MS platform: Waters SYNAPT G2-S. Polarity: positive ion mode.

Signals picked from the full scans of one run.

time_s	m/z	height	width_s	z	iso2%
1378	717.520	7.1e2	54	1	-
1378	838.586	6.1e2	41	-	-
1378	608.381	6.1e2	132	-	-
1378	357.238	4.8e2	20	-	-
1378	330.315	4.1e2	37	-	-
1382	817.675	8.7e2	46	-	-
1382	503.331	7.0e2	139	-	-
1382	176.108	6.9e2	53	-	-
1382	459.275	6.5e2	120	-	-
1382	693.177	6.2e2	81	-	-
1382	760.577	5.8e2	81	-	-
1382	239.148	5.5e2	61	-	-
1382	732.130	5.4e2	58	-	-
1382	591.384	4.5e2	120	-	-
1382	831.634	4.0e2	29	-	-
1382	630.317	3.8e2	37	-	-
1386	349.328	7.2e2	377	-	-
1386	816.629	6.9e2	54	-	-
1386	335.166	5.3e2	29	-	-
1386	345.167	5.2e2	54	-	-
1386	837.570	4.9e2	46	-	-
1386	556.436	4.8e2	25	-	-
1386	437.232	4.4e2	32	-	-
1386	551.328	4.1e2	42	-	-
1386	849.450	3.7e2	37	-	-
1390	803.651	1.2e3	91	-	-
1390	811.585	7.8e2	61	-	-
1390	788.620	7.7e2	49	-	-
1390	824.765	5.6e2	110	-	-
1390	379.191	4.0e2	62	-	-
1395	837.235	9.6e2	157	-	-
1395	789.616	8.1e2	107	-	-
1395	837.596	6.8e2	144	-	-
1395	473.320	6.4e2	115	-	-
1395	175.132	5.2e2	29	-	-
1395	750.552	5.2e2	29	-	-
1395	264.196	4.7e2	36	-	-
1395	632.111	4.3e2	53	-	-
1395	661.456	4.1e2	41	-	-
1398	703.503	6.4e2	25	-	-
1398	170.129	5.6e2	69	-	-
1398	793.537	4.1e2	37	-	-
1403	815.630	9.9e2	41	-	-
1403	561.375	6.3e2	32	-	-
1403	735.526	6.0e2	20	-	-
1403	844.697	5.8e2	41	-	-
1403	246.783	5.2e2	46	-	-
1403	470.576	4.5e2	41	-	-
1403	719.519	4.3e2	74	-	-
1403	841.628	3.8e2	49	-	-
1407	748.546	5.7e2	74	-	-
1407	811.608	5.6e2	46	-	-
1407	278.107	5.6e2	107	-	-
1407	775.606	5.5e2	54	-	-
1407	389.395	4.8e2	54	-	-
1407	368.861	4.7e2	37	-	-
1407	452.606	3.9e2	32	-	-
1407	370.387	3.9e2	58	-	-
1410	844.681	1.5e3	98	-	-
1410	357.239	6.7e2	65	-	-
1410	788.589	6.3e2	127	-	-
1410	280.190	5.9e2	98	-	-
1410	354.283	5.2e2	140	-	-
1410	348.184	5.2e2	66	-	-
1410	819.669	5.1e2	62	-	-
1410	345.142	4.6e2	74	-	-
1410	827.626	4.4e2	42	-	-
1415	268.298	9.9e2	70	-	-
1415	787.614	9.4e2	66	-	-
1415	801.617	5.8e2	42	-	-
1415	372.657	4.7e2	74	-	-
1415	225.196	4.6e2	65	-	-
1415	830.619	4.5e2	32	-	-
1419	734.535	6.3e2	70	-	-
1419	847.699	5.7e2	95	-	-
1419	706.501	5.2e2	32	-	-
1419	162.900	5.1e2	44	-	-
1419	466.347	5.0e2	25	-	-
1419	371.063	4.7e2	58	-	-
1419	325.191	4.5e2	42	-	-
1419	402.408	4.2e2	29	-	-
1419	101.009	4.0e2	50	-	-
1424	327.200	1.1e3	61	-	-
1424	585.291	1.1e3	25	1	-
1424	673.341	1.0e3	100	-	-
1424	401.265	8.7e2	196	-	-
1424	815.617	8.5e2	54	-	-
1424	415.252	7.7e2	61	-	-
1424	383.249	6.7e2	112	-	-
1424	849.442	5.5e2	83	-	-
1424	822.753	5.1e2	41	-	-
1427	835.225	2.3e3	32	-	-
1427	828.653	6.8e2	123	-	-
1427	802.635	6.1e2	58	-	-
1427	353.219	5.0e2	37	-	-
1427	260.760	4.9e2	300	-	-
1427	802.600	3.9e2	37	-	-
1432	779.155	2.7e3	37	-	-
1432	176.129	9.0e2	32	-	-
1432	693.459	6.0e2	32	-	-
